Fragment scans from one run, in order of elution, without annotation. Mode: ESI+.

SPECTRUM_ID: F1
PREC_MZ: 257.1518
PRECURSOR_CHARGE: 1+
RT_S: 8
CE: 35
质荷比|相对强度
212.0947|100

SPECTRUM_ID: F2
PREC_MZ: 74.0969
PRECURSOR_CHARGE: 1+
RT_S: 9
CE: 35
质荷比|相对强度
74.0606|3
74.0970|100
74.1138|2

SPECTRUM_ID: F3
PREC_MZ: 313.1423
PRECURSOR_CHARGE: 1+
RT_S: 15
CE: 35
质荷比|相对强度
91.0546|100
148.1125|2
149.0232|46
176.1073|3
193.1335|6

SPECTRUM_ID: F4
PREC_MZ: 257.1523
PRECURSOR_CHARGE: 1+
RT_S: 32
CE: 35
质荷比|相对强度
194.1366|2
212.0947|100

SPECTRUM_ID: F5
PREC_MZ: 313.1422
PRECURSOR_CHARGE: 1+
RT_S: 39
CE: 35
质荷比|相对强度
91.0547|100
149.0231|43
176.1073|4
193.1340|9
239.1390|2

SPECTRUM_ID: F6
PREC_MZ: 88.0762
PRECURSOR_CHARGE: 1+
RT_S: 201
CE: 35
质荷比|相对强度
50.9609|10
51.2966|10
51.8275|10
60.3449|11
63.7027|14
66.2471|17
72.0813|100

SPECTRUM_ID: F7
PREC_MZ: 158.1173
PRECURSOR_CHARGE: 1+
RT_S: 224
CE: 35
质荷比|相对强度
95.0859|1
158.1174|100

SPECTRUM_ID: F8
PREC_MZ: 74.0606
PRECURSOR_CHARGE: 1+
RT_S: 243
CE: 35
质荷比|相对强度
59.4781|100
63.7675|93
64.3293|96

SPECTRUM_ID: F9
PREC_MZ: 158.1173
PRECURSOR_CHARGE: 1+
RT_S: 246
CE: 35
质荷比|相对强度
158.0674|1
158.0818|1
158.0954|1
158.1174|100
158.1453|1
158.1521|1
158.1750|1

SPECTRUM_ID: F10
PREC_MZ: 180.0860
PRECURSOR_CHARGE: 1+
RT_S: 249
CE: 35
质荷比|相对强度
89.0603|87
100.0552|70
103.0399|61
142.9243|75
156.1074|74
163.0866|100
175.1157|63

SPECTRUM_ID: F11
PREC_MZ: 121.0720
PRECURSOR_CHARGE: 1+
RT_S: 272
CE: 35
质荷比|相对强度
61.0404|100

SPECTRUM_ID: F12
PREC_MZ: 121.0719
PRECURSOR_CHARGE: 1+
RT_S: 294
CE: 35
质荷比|相对强度
61.0403|100

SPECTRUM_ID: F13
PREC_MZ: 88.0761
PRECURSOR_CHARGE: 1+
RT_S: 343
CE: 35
质荷比|相对强度
72.0814|100

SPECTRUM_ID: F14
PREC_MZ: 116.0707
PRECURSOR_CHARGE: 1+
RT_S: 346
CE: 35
质荷比|相对强度
70.0657|100
116.0707|46

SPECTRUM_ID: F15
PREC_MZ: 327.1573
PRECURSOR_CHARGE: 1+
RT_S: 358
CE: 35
质荷比|相对强度
212.0949|100

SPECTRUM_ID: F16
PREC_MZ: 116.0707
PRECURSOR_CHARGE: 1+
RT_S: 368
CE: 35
质荷比|相对强度
70.0657|100
116.0707|50

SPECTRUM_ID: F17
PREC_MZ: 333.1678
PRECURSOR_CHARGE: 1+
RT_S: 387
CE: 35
质荷比|相对强度
212.0948|100
289.1585|3

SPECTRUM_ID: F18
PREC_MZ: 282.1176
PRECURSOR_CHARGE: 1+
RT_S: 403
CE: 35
质荷比|相对强度
74.0606|28
85.0289|21
98.0604|23
102.0552|38
116.0708|26
120.0656|100
144.0654|39
162.0758|29
186.0760|14
246.0968|24

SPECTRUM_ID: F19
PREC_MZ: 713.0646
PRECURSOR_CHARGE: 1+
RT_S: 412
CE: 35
质荷比|相对强度
71.0375|6
88.0639|7
177.0434|86
179.0404|100
181.0375|22
283.0497|8
285.0464|18
287.0435|10
338.0494|4
340.0473|3

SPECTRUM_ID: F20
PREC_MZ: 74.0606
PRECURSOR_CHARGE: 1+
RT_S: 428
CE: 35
质荷比|相对强度
53.5079|78
54.0326|83
58.8956|100
62.5616|80
69.4926|95

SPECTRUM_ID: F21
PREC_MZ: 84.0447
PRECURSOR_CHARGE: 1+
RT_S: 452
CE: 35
质荷比|相对强度
56.0503|14
84.0449|100

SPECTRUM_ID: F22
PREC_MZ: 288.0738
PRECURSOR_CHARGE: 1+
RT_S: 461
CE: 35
质荷比|相对强度
85.0289|14
97.0287|20
126.0219|100
138.0218|35
168.0323|61
192.0324|9
204.0322|18
234.0429|8
252.0533|24
270.0637|9

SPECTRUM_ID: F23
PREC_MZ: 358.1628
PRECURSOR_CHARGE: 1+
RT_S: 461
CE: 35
质荷比|相对强度
212.0948|100

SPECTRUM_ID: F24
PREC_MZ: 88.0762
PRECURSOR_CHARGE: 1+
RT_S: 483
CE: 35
质荷比|相对强度
50.8872|18
63.3924|17
72.0813|100
79.6038|13
86.5426|16

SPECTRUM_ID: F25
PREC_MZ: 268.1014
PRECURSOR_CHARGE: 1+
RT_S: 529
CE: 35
质荷比|相对强度
53.0583|42
55.0679|39
61.0873|44
106.0502|68
127.8317|47
136.0612|69
177.9220|42
191.9277|54
208.0696|100

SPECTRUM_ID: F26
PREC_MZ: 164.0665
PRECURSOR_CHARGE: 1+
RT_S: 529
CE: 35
质荷比|相对强度
59.0499|32
65.8861|30
73.0655|100
101.9973|36
102.0224|36
118.0870|55
120.0331|46
120.0813|76
124.0872|52
136.9408|42

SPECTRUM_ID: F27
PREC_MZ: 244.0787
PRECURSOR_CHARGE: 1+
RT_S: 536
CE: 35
质荷比|相对强度
55.8090|50
71.7192|61
82.5028|53
94.4363|58
97.1134|57
109.7511|57
125.1077|100
142.8025|63
194.5408|70

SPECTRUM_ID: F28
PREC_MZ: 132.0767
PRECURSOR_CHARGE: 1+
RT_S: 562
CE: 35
质荷比|相对强度
64.0169|14
86.0607|17
86.0970|88
90.0556|100
132.0772|92

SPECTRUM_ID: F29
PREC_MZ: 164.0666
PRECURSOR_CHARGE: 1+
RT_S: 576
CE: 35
质荷比|相对强度
59.0497|36
73.0655|100
118.0866|63
120.0329|41
120.0811|58
124.0872|84
133.0739|43

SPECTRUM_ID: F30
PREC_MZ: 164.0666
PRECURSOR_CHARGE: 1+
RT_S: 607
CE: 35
质荷比|相对强度
52.9967|27
59.0501|29
73.0657|100
115.8538|28
120.0810|47

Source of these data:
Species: Mus musculus
Mass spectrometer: Thermo Q Exactive Orbitrap
Study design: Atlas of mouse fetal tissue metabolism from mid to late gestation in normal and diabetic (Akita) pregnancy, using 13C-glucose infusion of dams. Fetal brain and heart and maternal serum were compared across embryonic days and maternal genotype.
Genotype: wild type dam
Health: normal pregnancy (euglycemic)
Time: embryonic day 12
Treatment: 13C-glucose infusion of dam for 3 hours
Material: maternal serum
Study: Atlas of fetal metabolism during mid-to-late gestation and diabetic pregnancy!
